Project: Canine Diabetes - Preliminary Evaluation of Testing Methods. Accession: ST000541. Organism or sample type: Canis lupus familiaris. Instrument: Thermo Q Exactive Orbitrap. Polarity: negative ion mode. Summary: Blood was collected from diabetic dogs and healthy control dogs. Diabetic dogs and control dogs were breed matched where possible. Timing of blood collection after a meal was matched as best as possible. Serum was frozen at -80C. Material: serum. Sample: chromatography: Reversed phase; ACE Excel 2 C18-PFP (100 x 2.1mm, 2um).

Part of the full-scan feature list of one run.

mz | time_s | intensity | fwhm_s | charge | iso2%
148.0153 | 1022 | 9.8e4 | 3 | - | -
181.0401 | 1022 | 8.5e4 | 3 | - | -
197.0714 | 1022 | 8.4e4 | 3 | - | -
79.0171 | 1022 | 3.5e5 | 5 | - | -
206.0472 | 1022 | 9.6e4 | 3 | - | -
191.0364 | 1022 | 7.1e4 | 2 | - | -
169.0519 | 1023 | 5.7e5 | 3 | - | -
144.0565 | 1023 | 5.3e5 | 4 | - | -
142.0285 | 1023 | 4.8e5 | 4 | - | -
127.0178 | 1023 | 4.8e5 | 3 | 1 | -
154.0285 | 1023 | 4.7e5 | 4 | - | -
143.0488 | 1023 | 3.6e5 | 3 | - | -
181.0520 | 1023 | 3.3e5 | 2 | - | -
154.0411 | 1023 | 3.3e5 | 2 | - | -
158.0365 | 1023 | 3.1e5 | 3 | - | -
125.0356 | 1023 | 2.9e5 | 6 | - | -
156.0567 | 1023 | 2.4e5 | 2 | - | -
165.0206 | 1023 | 2.4e5 | 3 | - | -
137.0356 | 1023 | 1.9e5 | 4 | - | -
180.0317 | 1023 | 1.8e5 | 3 | - | -
153.0334 | 1023 | 1.5e5 | 2 | - | -
183.0674 | 1023 | 1.4e5 | 3 | - | -
166.0408 | 1023 | 1.4e5 | 2 | - | -
126.0099 | 1023 | 1.4e5 | 3 | - | -
208.0629 | 1023 | 1.3e5 | 3 | - | -
96.0088 | 1023 | 1.2e5 | 4 | - | -
153.0208 | 1023 | 1.0e5 | 3 | - | -
193.0395 | 1023 | 9.8e4 | 3 | - | -
193.0519 | 1023 | 8.7e4 | 3 | - | -
195.0554 | 1023 | 8.1e4 | 4 | - | -
180.0444 | 1023 | 7.9e4 | 2 | - | -
210.0784 | 1023 | 7.5e4 | 3 | - | -
113.0145 | 1023 | 6.3e5 | 3 | 1 | 20
144.0203 | 1023 | 6.0e5 | 4 | 1 | -
167.0362 | 1023 | 5.3e5 | 3 | - | -
106.0171 | 1023 | 5.2e5 | 2 | - | -
168.0442 | 1023 | 4.4e5 | 3 | - | -
109.0042 | 1023 | 4.3e5 | 5 | 1 | -
121.0044 | 1023 | 3.8e5 | 5 | 1 | -
123.0201 | 1023 | 3.5e5 | 9 | - | -
102.0221 | 1023 | 3.3e5 | 4 | - | -
156.0447 | 1023 | 3.0e5 | 4 | - | -
117.0457 | 1023 | 3.0e5 | 3 | - | -
194.0472 | 1023 | 2.0e5 | 3 | - | -
135.0201 | 1023 | 1.8e5 | 4 | - | -
179.0363 | 1023 | 1.7e5 | 2 | - | -
147.0200 | 1023 | 1.4e5 | 3 | - | -
171.9338 | 1023 | 1.4e5 | 3 | - | -
138.0098 | 1023 | 1.3e5 | 2 | - | -
126.0226 | 1023 | 1.2e5 | 3 | - | -
170.0599 | 1023 | 1.1e5 | 4 | - | -
152.0254 | 1023 | 1.0e5 | 2 | - | -
149.0358 | 1023 | 1.0e5 | 4 | - | -
139.0303 | 1023 | 9.7e4 | 3 | - | -
136.0277 | 1023 | 9.3e4 | 4 | - | -
112.0069 | 1023 | 9.2e4 | 3 | - | -
168.0560 | 1023 | 9.1e4 | 2 | - | -
192.0317 | 1023 | 8.9e4 | 3 | - | -
182.0600 | 1023 | 8.4e4 | 3 | - | -
82.0294 | 1023 | 8.3e4 | 10 | - | -
152.9393 | 1023 | 1.4e5 | 3 | - | -
108.9494 | 1023 | 1.2e5 | 3 | - | -
78.0218 | 1023 | 2.3e5 | 2 | - | -
79.0296 | 1024 | 5.0e5 | 5 | 1 | -
88.0063 | 1024 | 4.2e5 | 5 | - | -
85.0039 | 1025 | 3.6e5 | 7 | - | -
112.0152 | 1025 | 8.2e4 | 6 | - | -
87.0196 | 1026 | 1.3e5 | 6 | - | -
80.9163 | 1027 | 1.0e5 | 12 | - | -
80.9744 | 1027 | 2.7e5 | 13 | - | -
82.9715 | 1027 | 1.2e5 | 12 | - | -
82.0168 | 1028 | 7.9e4 | 4 | - | -
83.9961 | 1031 | 1.2e5 | 4 | - | -
83.9961 | 1034 | 1.4e5 | 3 | 1 | -
83.9961 | 1036 | 1.3e5 | 2 | - | -
90.0094 | 1039 | 3.9e5 | 2 | 1 | 2
116.0255 | 1039 | 3.0e5 | 2 | 1 | 2
117.0207 | 1039 | 1.4e5 | 2 | 1 | -
91.0298 | 1039 | 9.8e4 | 2 | - | -
117.0332 | 1039 | 8.6e4 | 2 | 1 | -
130.0411 | 1039 | 7.9e4 | 2 | 1 | 7
114.0100 | 1039 | 7.5e4 | 2 | 1 | -
89.0142 | 1039 | 3.9e5 | 2 | 1 | 4
103.0174 | 1039 | 1.9e5 | 2 | 1 | 4
88.0063 | 1039 | 1.0e5 | 2 | - | -
